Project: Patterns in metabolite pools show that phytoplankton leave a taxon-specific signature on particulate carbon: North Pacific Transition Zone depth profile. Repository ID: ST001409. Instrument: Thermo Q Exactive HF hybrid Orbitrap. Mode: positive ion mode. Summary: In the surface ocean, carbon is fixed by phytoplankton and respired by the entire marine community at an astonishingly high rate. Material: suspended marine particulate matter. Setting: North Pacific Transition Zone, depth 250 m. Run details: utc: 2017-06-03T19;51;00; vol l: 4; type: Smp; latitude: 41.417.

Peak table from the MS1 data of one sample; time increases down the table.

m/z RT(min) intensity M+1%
276.054 8.49 2.5e4 -
276.093 8.51 7.5e4 -
212.895 8.51 6.1e4 -
328.203 8.51 5.8e4 -
123.028 8.51 3.8e4 -
159.077 8.51 3.1e4 -
214.119 8.52 3.6e4 -
194.104 8.52 3.0e4 -
140.054 8.54 4.1e4 -
206.139 8.54 4.1e4 -
227.524 8.54 4.0e4 -
177.055 8.54 2.8e4 -
216.085 8.54 2.7e4 -
117.103 8.55 3.9e4 -
153.139 8.55 2.9e4 -
337.971 8.57 4.4e4 -
422.184 8.57 3.9e4 -
446.865 8.57 3.4e4 -
240.123 8.57 3.3e4 -
357.098 8.57 3.0e4 -
337.983 8.57 3.0e4 -
166.117 8.57 2.6e4 -
127.050 8.58 1.0e5 -
195.088 8.58 7.7e4 -
147.047 8.58 6.7e4 -
272.970 8.58 4.9e4 -
169.072 8.58 4.2e4 -
377.041 8.58 4.0e4 -
628.985 8.58 3.9e4 -
171.077 8.58 3.7e4 -
284.295 8.58 3.4e4 -
154.086 8.58 3.3e4 -
239.128 8.58 2.8e4 -
154.061 8.58 2.8e4 -
140.038 8.60 4.8e4 -
182.129 8.60 4.1e4 -
149.071 8.60 4.0e4 -
138.091 8.60 3.6e4 -
335.985 8.60 3.6e4 -
165.058 8.60 3.4e4 -
108.056 8.60 2.9e4 -
90.055 8.61 6.3e4 -
312.910 8.61 4.9e4 -
354.051 8.61 4.5e4 -
97.065 8.61 4.3e4 -
527.076 8.61 4.0e4 -
158.092 8.61 3.5e4 -
144.077 8.61 3.3e4 -
624.029 8.61 3.2e4 -
223.116 8.61 3.0e4 -
615.262 8.61 2.9e4 -
191.093 8.63 4.9e4 -
226.108 8.63 3.5e4 -
317.171 8.63 3.5e4 -
227.527 8.63 3.3e4 -
126.895 8.63 3.1e4 -
173.092 8.64 9.0e4 -
125.130 8.64 8.9e4 -
107.050 8.64 4.2e4 -
243.134 8.64 4.0e4 -
176.118 8.64 3.8e4 -
167.045 8.66 4.1e4 -
183.113 8.66 3.3e4 -
152.071 8.66 2.9e4 -
191.129 8.69 3.5e4 -
167.068 8.69 3.5e4 -
245.150 8.69 3.5e4 -
136.062 8.69 3.4e4 -
166.109 8.69 2.8e4 -
130.050 8.70 7.2e4 -
161.100 8.70 5.1e4 -
107.086 8.70 2.7e4 -
719.879 8.72 2.8e4 -
169.109 8.72 2.8e4 -
133.076 8.72 2.8e4 -
184.108 8.72 2.7e4 -
155.118 8.73 2.9e4 -
106.066 8.73 2.5e4 -
207.073 8.73 2.5e4 -
192.138 8.75 4.0e4 -
447.692 8.76 3.5e4 -
122.060 8.76 3.5e4 -
169.072 8.76 2.9e4 -
225.123 8.76 2.6e4 -
121.076 8.76 2.6e4 -
343.829 8.76 2.4e4 -
105.043 8.78 1.1e5 -
228.134 8.78 6.0e4 -
144.113 8.78 4.0e4 -
223.116 8.78 3.7e4 -
154.061 8.78 2.7e4 -
143.154 8.78 2.5e4 -
156.102 8.79 6.2e4 -
95.086 8.79 3.8e4 -
128.107 8.79 3.1e4 -
259.255 8.79 2.9e4 -
150.091 8.79 2.8e4 -
297.886 8.79 2.7e4 -
177.055 8.81 2.7e4 -
193.002 8.83 2.8e4 -
159.076 8.83 2.6e4 -
140.038 8.84 2.9e4 -
180.159 8.84 2.7e4 -
154.134 8.84 2.6e4 -
126.086 8.84 2.6e4 -
187.098 8.84 2.5e4 -
183.113 8.86 3.1e4 -
185.092 8.87 2.4e4 -
142.123 8.89 3.2e4 -
130.106 8.89 2.7e4 -
136.112 8.89 2.6e4 -
331.202 8.89 2.6e4 -
198.124 8.90 1.2e5 -
228.982 8.90 7.8e4 -
179.118 8.90 2.6e4 -
601.748 8.92 7.3e4 -
308.892 8.92 7.3e4 -
94.547 8.92 4.2e4 -
158.096 8.92 2.6e4 -
504.795 8.93 5.7e4 -
159.113 8.93 3.0e4 -
314.886 8.95 7.9e4 -
425.025 8.97 1.0e5 -
227.523 8.97 3.0e4 -
224.095 8.97 2.8e4 -
506.794 8.98 1.3e5 -
510.789 8.98 5.2e4 -
423.027 8.98 5.2e4 -
211.144 8.98 3.6e4 -
204.113 8.98 3.3e4 -
182.024 8.98 2.8e4 -
508.792 9.00 1.1e5 -
243.958 9.00 1.1e5 -
341.831 9.00 5.9e4 -
299.884 9.00 4.9e4 -
178.108 9.00 4.3e4 -
301.882 9.00 3.8e4 -
203.103 9.00 2.6e4 -
229.978 9.01 8.1e4 -
440.781 9.01 3.0e4 -
281.909 9.03 9.6e4 -
126.111 9.03 3.1e4 -
174.103 9.03 2.9e4 -
183.113 9.03 2.7e4 -
609.740 9.04 6.2e4 -
427.023 9.04 5.7e4 -
438.783 9.04 4.7e4 -
110.084 9.04 3.7e4 -
73.532 9.04 2.6e4 -
285.904 9.06 1.1e5 -
172.181 9.06 9.5e4 -
399.755 9.06 6.1e4 -
395.759 9.06 5.5e4 -
436.785 9.06 3.1e4 -
343.829 9.06 3.0e4 -
106.066 9.06 2.6e4 -
397.757 9.07 8.8e4 -
186.954 9.07 8.1e4 -
184.956 9.07 7.3e4 -
146.081 9.07 6.3e4 -
120.096 9.07 6.0e4 -
249.185 9.07 4.5e4 -
147.121 9.07 4.2e4 -
160.133 9.07 3.7e4 -
232.138 9.07 3.5e4 -
239.128 9.07 3.0e4 -
274.274 9.07 2.9e4 -
196.097 9.07 2.6e4 -
241.960 9.09 9.9e4 -
339.833 9.09 6.1e4 -
161.092 9.09 4.4e4 -
156.138 9.09 3.7e4 -
105.045 9.09 3.4e4 -
191.129 9.09 3.2e4 -
242.880 9.09 2.6e4 -
366.051 9.11 3.1e4 -
166.109 9.12 3.1e4 -
162.043 9.14 3.5e4 -
192.123 9.15 4.7e4 -
220.133 9.15 2.6e4 -
193.144 9.17 3.1e4 -
240.123 9.17 2.5e4 -
117.074 9.18 1.2e5 -
76.103 9.18 1.1e5 -
256.166 9.18 5.2e4 -
355.368 9.18 3.5e4 -
75.097 9.18 3.5e4 -
219.124 9.18 3.2e4 -
183.113 9.18 2.5e4 -
334.202 9.23 8.7e4 -
511.892 9.23 5.6e4 -
414.939 9.23 4.3e4 -
412.941 9.24 6.5e4 -
124.112 9.24 5.8e4 -
256.263 9.24 3.4e4 -
239.128 9.24 2.7e4 -
372.089 9.24 2.6e4 -
172.097 9.26 3.5e4 -
410.943 9.26 3.2e4 -
153.139 9.26 3.1e4 -
